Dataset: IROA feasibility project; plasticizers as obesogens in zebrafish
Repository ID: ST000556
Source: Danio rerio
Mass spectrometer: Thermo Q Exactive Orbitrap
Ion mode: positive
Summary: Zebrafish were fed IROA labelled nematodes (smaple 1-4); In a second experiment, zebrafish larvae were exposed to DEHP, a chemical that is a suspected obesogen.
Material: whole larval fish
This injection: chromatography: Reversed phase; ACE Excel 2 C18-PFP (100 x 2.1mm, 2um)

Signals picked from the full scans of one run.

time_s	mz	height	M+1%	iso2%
34	102.013	1.0e6	2	-
34	106.992	4.9e5	-	-
35	91.542	1.4e6	2	-
35	194.975	5.5e5	-	-
35	174.024	4.5e5	13	14
35	128.019	4.4e7	-	-
35	82.537	3.3e7	1	-
35	151.035	2.9e7	12	14
35	130.017	6.5e6	4	2
35	83.536	5.0e6	-	-
35	83.038	4.3e6	-	-
35	88.023	3.5e6	1	-
35	70.013	3.5e6	-	-
35	81.521	3.4e6	-	-
35	146.029	2.7e6	12	15
35	94.045	2.1e6	-	-
35	102.034	1.8e6	-	-
35	86.993	1.7e6	2	15
35	105.003	1.7e6	13	18
35	82.014	1.3e6	10	22
35	100.024	1.0e6	2	21
35	132.998	5.1e5	11	23
35	123.040	4.1e5	14	16
35	110.009	3.8e7	11	14
35	125.987	1.9e7	4	2
35	79.018	7.9e6	-	-
35	129.020	5.5e6	7	4
35	84.960	3.6e6	1	-
35	149.953	2.8e6	3	54
35	122.019	2.5e6	2	6
35	156.014	1.8e6	12	15
35	73.532	1.5e6	-	-
35	169.045	1.5e6	12	17
35	190.979	1.4e6	5	60
35	153.948	1.1e6	4	2
35	102.970	9.8e5	-	-
35	100.033	7.1e5	-	-
35	239.966	4.6e5	15	13
35	216.950	4.5e5	14	12
36	90.526	3.5e7	0	2
36	99.531	9.1e6	1	3
36	143.997	4.9e6	4	1
36	91.027	2.4e6	-	-
36	167.012	2.3e6	6	-
36	145.035	1.4e6	-	-
36	132.004	1.3e6	2	4
36	150.014	9.6e5	-	-
36	241.999	7.5e5	-	-
36	167.963	6.0e5	-	-
36	136.008	4.4e5	-	-
36	89.107	2.2e6	5	-
36	72.081	1.0e6	5	-
37	140.068	8.1e5	6	-
38	133.097	7.2e6	5	-
38	116.070	2.3e6	6	-
38	115.086	7.9e5	6	-
38	147.112	2.4e7	7	-
38	130.086	3.8e6	6	-
38	169.094	1.7e6	7	-
38	155.079	5.2e5	-	-
39	156.042	1.4e6	-	-
39	82.026	8.7e5	3	-
39	191.077	7.7e5	6	-
39	207.050	7.5e5	7	8
39	90.977	4.7e6	1	-
39	242.924	4.0e6	3	7
39	226.951	2.0e6	4	1
39	158.964	2.0e6	-	-
39	310.912	5.5e5	4	8
39	185.068	5.5e5	6	8
39	122.924	1.4e7	1	15
39	258.898	3.9e6	3	13
39	106.950	3.3e6	1	8
39	190.911	3.0e6	2	15
39	174.938	1.8e6	3	8
39	326.886	7.0e5	4	14
39	394.873	5.5e5	6	17
39	410.848	5.1e5	5	25
39	274.873	2.8e6	3	20
39	206.886	1.2e6	2	22
39	290.847	7.1e5	3	28
39	342.861	4.9e5	6	24
40	178.058	3.1e6	7	-
40	216.014	1.7e6	7	7
40	200.041	8.6e5	6	-
40	231.989	8.3e5	6	13
40	194.032	2.2e6	7	8
40	168.077	1.1e6	7	-
40	225.064	1.2e6	7	7
40	213.074	2.4e6	-	-
40	239.069	9.2e5	8	5
40	158.922	5.1e5	-	-
40	164.008	4.7e5	-	-
40	197.100	4.5e5	-	-
40	292.198	4.2e5	-	-
41	209.089	2.2e6	7	2
41	161.128	8.1e5	8	-
41	128.032	5.6e5	-	-
41	156.076	7.4e7	7	-
41	175.118	4.7e7	6	1
41	76.039	4.9e6	3	-
41	142.026	4.4e6	2	1
41	110.071	3.2e6	5	-
41	120.966	1.2e6	-	-
41	157.074	7.6e5	-	-
41	106.050	2.5e7	4	1
41	285.084	1.2e6	6	-
41	177.957	9.9e5	-	-
41	114.060	7.8e5	7	-
41	187.108	6.4e5	7	-
41	119.001	6.1e5	-	-
41	176.116	5.0e5	-	-
41	133.061	9.4e6	4	1
41	204.135	8.4e5	8	-
41	195.967	7.2e5	-	-
41	148.003	1.1e6	-	-
41	88.039	1.0e6	3	-
42	98.984	1.7e7	0	1
42	196.961	1.8e6	-	-
42	126.022	1.1e7	2	5
42	134.045	1.1e7	4	1
42	116.034	1.0e6	4	-
42	163.071	9.4e5	6	-
42	173.021	6.3e5	2	-
43	169.058	1.7e6	6	-
43	83.060	1.5e6	-	-
43	189.160	1.3e6	10	-
43	148.073	8.3e5	-	-
43	261.037	5.9e5	6	-
43	147.076	1.1e8	6	1
43	184.073	8.8e6	5	1
43	101.071	6.2e5	-	-
43	130.050	2.8e7	6	1
43	90.055	1.5e7	3	-
43	186.999	4.7e5	-	-
43	120.065	2.1e7	4	1
43	74.060	6.6e5	-	-
44	132.066	1.5e6	5	-
44	145.050	5.8e5	7	-
44	85.028	4.6e5	4	-
44	180.087	5.5e5	9	-
44	130.526	5.1e5	-	-
44	139.531	2.2e6	-	-
44	198.097	2.1e6	7	2
44	203.052	1.6e6	7	2
44	127.039	5.2e5	7	-
44	157.169	8.8e5	-	-
44	70.013	4.6e5	-	-
45	102.055	2.6e6	-	-
45	84.044	1.1e6	-	-
45	148.060	9.3e7	6	1
45	258.110	1.1e6	-	-
45	170.042	8.8e5	7	-
46	120.102	4.0e6	5	-
46	159.076	1.3e6	7	-
46	166.053	3.5e7	5	5
46	176.103	4.8e6	6	1
46	188.035	1.2e6	-	-
46	118.061	1.2e6	3	-
46	149.027	6.2e5	6	5
46	189.134	4.9e5	10	-
46	198.084	4.3e5	7	-
46	115.037	5.7e5	-	-
46	104.528	5.1e5	-	-
47	360.149	5.1e5	18	-
47	95.523	5.0e5	-	-
47	70.013	4.7e5	-	-
47	156.042	7.5e5	5	8
47	211.551	6.3e5	17	-
47	310.113	4.9e5	14	-
47	257.147	7.5e6	11	1
47	235.165	5.1e6	12	1
47	140.068	3.9e6	5	-
47	70.013	6.9e5	-	-
48	104.071	1.0e7	5	-
48	87.044	8.9e5	4	-
48	86.060	5.4e5	4	-
48	118.086	1.8e8	6	-
48	159.051	1.5e6	5	-
48	119.083	5.3e5	5	10
48	128.521	5.1e5	-	-
49	221.186	1.3e7	11	1
49	104.107	7.4e7	6	-
49	191.102	4.9e5	10	-
50	116.070	6.5e7	6	-
50	70.065	8.2e5	5	-
50	522.201	6.4e5	21	7
51	127.039	1.0e6	7	-
51	97.029	9.7e5	6	-
51	145.049	9.3e5	9	-
51	85.028	8.9e5	5	-
51	527.159	6.6e5	23	-
51	325.113	6.4e5	15	-
51	272.065	3.3e6	23	-
51	365.105	6.4e5	15	-
52	147.076	6.2e5	6	-
53	249.156	9.8e5	11	-
53	135.095	1.6e7	4	-
53	263.146	2.5e6	9	-
53	162.076	1.9e6	6	-
54	132.076	2.1e8	5	-
54	133.074	2.2e6	-	-
54	90.055	7.4e5	-	-
54	79.018	2.3e6	-	-
54	154.059	1.8e6	-	-
54	285.128	8.4e5	10	-
54	116.107	4.5e5	10	-
56	114.066	2.6e6	5	-
56	136.048	4.9e5	-	-
57	162.112	4.9e6	7	1
57	155.054	6.0e5	-	-
58	136.041	4.7e5	-	-
58	138.055	6.6e5	6	-
59	282.117	4.8e5	13	2
61	203.150	9.6e5	-	-
61	144.102	5.2e5	8	-
63	157.011	1.5e6	4	1
63	125.515	1.2e6	-	-
63	128.019	5.2e5	-	-
63	116.510	1.3e6	1	2
63	89.023	6.9e5	3	-
63	154.002	5.3e5	10	-
64	110.071	7.3e5	-	-
65	198.087	6.0e7	8	1
65	83.060	1.3e6	6	-
65	205.070	2.0e7	9	1
65	187.060	2.6e6	8	1
65	160.536	2.2e6	10	-
65	220.068	1.6e6	8	-
65	172.044	5.9e5	14	-
65	157.050	5.3e5	7	-
65	151.531	2.7e6	10	-
65	163.039	1.0e6	12	-
65	224.044	7.1e5	20	-
65	142.525	4.8e5	-	-
66	227.052	3.0e6	9	2
66	70.013	5.2e5	-	-
67	118.086	6.1e7	6	-
67	72.081	3.9e6	5	-
68	140.068	1.0e6	-	-
69	101.003	5.4e6	2	5
69	109.019	4.7e5	-	-
69	177.040	4.6e5	7	-
69	179.017	4.2e5	5	8
70	79.021	1.8e7	0	5
70	157.035	1.4e6	5	10
70	80.024	4.0e5	11	11
72	130.526	6.4e5	-	-
72	106.023	6.0e5	-	-
72	170.012	4.9e5	5	-
72	115.028	2.3e6	1	2
72	119.018	1.8e6	1	2
72	103.520	1.7e6	1	3
72	174.991	1.0e6	5	2
72	128.023	6.2e5	-	-
72	188.022	4.6e5	7	-
72	193.001	4.5e5	5	-
72	130.086	2.1e6	6	-
74	165.044	1.0e6	14	-
74	142.041	4.7e5	-	-
74	146.117	9.8e5	7	-
81	113.034	1.3e6	5	-
84	176.055	5.5e6	7	1
84	158.045	1.3e6	6	1
84	198.037	9.7e5	6	-
85	134.045	1.5e6	5	2
85	137.023	1.1e6	2	2
86	129.052	5.5e5	5	-
87	325.088	6.0e5	11	-
87	174.039	1.8e6	5	-
87	152.056	1.4e7	6	-
94	244.092	1.4e6	9	1
94	112.050	1.1e6	4	-
94	169.061	4.7e5	7	-
94	123.055	3.2e6	7	-
98	97.029	5.2e5	5	-
103	349.053	1.7e6	12	2
103	137.045	5.0e5	5	-
104	190.143	4.7e5	11	-
105	130.050	4.0e6	5	1
107	169.036	1.1e7	5	1
110	221.036	4.8e6	0	1
110	216.081	4.3e6	0	1
110	152.046	2.9e6	-	-
110	157.528	2.2e6	2	2
110	181.043	2.0e6	-	-
110	199.054	1.2e6	-	-
110	218.028	1.2e6	4	10
110	163.033	1.0e6	-	-
110	145.023	9.7e5	-	-
110	134.035	6.0e6	-	-
110	148.523	3.2e6	2	2
110	160.031	6.9e5	2	-
110	139.518	4.3e5	-	-
111	244.129	5.3e5	-	-
118	159.027	3.6e6	5	-
118	137.045	2.6e7	5	-
118	295.066	1.4e6	11	1
119	152.070	5.3e5	7	-
121	116.053	4.2e5	-	-
132	86.097	3.6e6	6	-
133	132.102	4.5e7	7	-
134	105.037	1.0e6	-	-
145	153.041	1.1e6	6	-
149	142.164	1.7e7	6	-
149	96.159	9.1e5	6	-
150	141.158	2.1e6	-	-
150	125.986	2.9e6	-	-
151	141.959	2.4e6	-	-
151	132.102	6.1e7	7	-
151	137.119	8.8e5	-	-
152	138.122	3.5e7	0	-
152	86.097	4.1e6	6	-
152	83.060	6.9e5	7	-
152	154.083	4.9e5	6	-
152	91.113	2.5e6	-	-
165	113.034	1.8e6	4	2
165	245.076	6.3e5	11	-
165	171.534	5.7e5	14	-
173	139.050	7.5e5	7	-
180	83.022	4.1e5	2	-
184	116.107	9.5e5	6	-
185	182.067	7.6e5	7	-
192	201.028	4.8e5	16	-
192	322.077	1.8e6	12	3
192	189.521	6.9e5	14	-
203	165.054	1.1e6	10	-
204	182.081	1.1e7	10	1
204	188.101	1.0e7	3	1
204	171.075	9.0e5	4	1
204	142.096	5.3e5	2	-
204	136.076	7.1e5	10	-
209	260.072	4.8e5	24	-
214	180.051	1.9e6	-	-
229	159.044	6.5e5	14	-
229	136.041	6.6e5	-	-
232	204.134	6.4e5	9	-
290	139.982	8.9e5	-	-
291	143.996	1.4e6	-	-
299	204.122	9.9e5	-	-
300	88.023	2.1e6	-	-
300	84.960	9.6e5	2	-
305	102.970	6.0e5	-	-
305	159.969	1.4e6	-	-
313	83.022	4.5e5	-	-
319	164.531	4.9e5	11	-
320	254.088	1.5e6	11	1
320	176.040	7.8e5	-	-
338	152.071	4.1e5	8	-
342	182.985	1.4e6	-	-
358	90.055	5.2e5	-	-
366	137.045	2.1e7	6	-
366	269.087	9.6e6	12	1
366	291.069	1.5e6	11	1
366	559.151	7.0e5	25	6
366	83.061	1.1e6	6	-
373	82.537	5.8e5	-	-
374	284.098	2.9e6	11	2
374	152.056	1.1e6	5	-
376	162.998	5.5e5	-	-
376	166.086	8.5e7	10	-
376	172.106	4.2e7	3	-
376	120.081	1.3e7	8	-
376	126.101	5.7e6	2	-
376	83.060	2.7e6	5	-
376	171.103	1.7e6	-	-
376	188.068	7.9e5	10	-
377	149.059	5.7e5	10	-
377	111.039	5.5e5	-	-
377	156.138	5.1e5	13	-
377	168.091	4.5e5	9	-
378	102.128	5.6e5	8	-
378	140.068	8.8e5	5	-
382	137.045	4.8e5	6	-
386	252.075	1.5e6	23	-
389	157.083	4.8e5	6	-
394	122.547	4.8e5	-	-
397	139.073	1.4e6	6	-
397	220.118	8.7e5	10	-
397	119.049	6.6e5	-	-
397	107.541	4.2e5	-	-
398	99.080	5.6e5	8	-
399	98.512	1.9e6	-	-
399	194.118	1.1e6	-	-
399	217.104	1.4e6	9	1
399	195.122	1.1e6	8	-
403	244.129	1.2e6	1	-
403	236.110	5.5e5	15	-
404	218.138	7.4e5	11	1
407	236.110	6.4e5	15	-
407	244.129	1.4e6	1	1
410	135.101	7.8e5	6	-
410	157.083	7.2e5	6	-
411	138.091	5.7e5	9	-
414	122.097	6.4e5	9	-
416	236.077	9.6e5	-	-
417	238.092	3.2e6	9	1
417	260.074	7.9e5	10	-
420	236.077	1.8e6	9	1
420	188.039	5.8e5	13	-
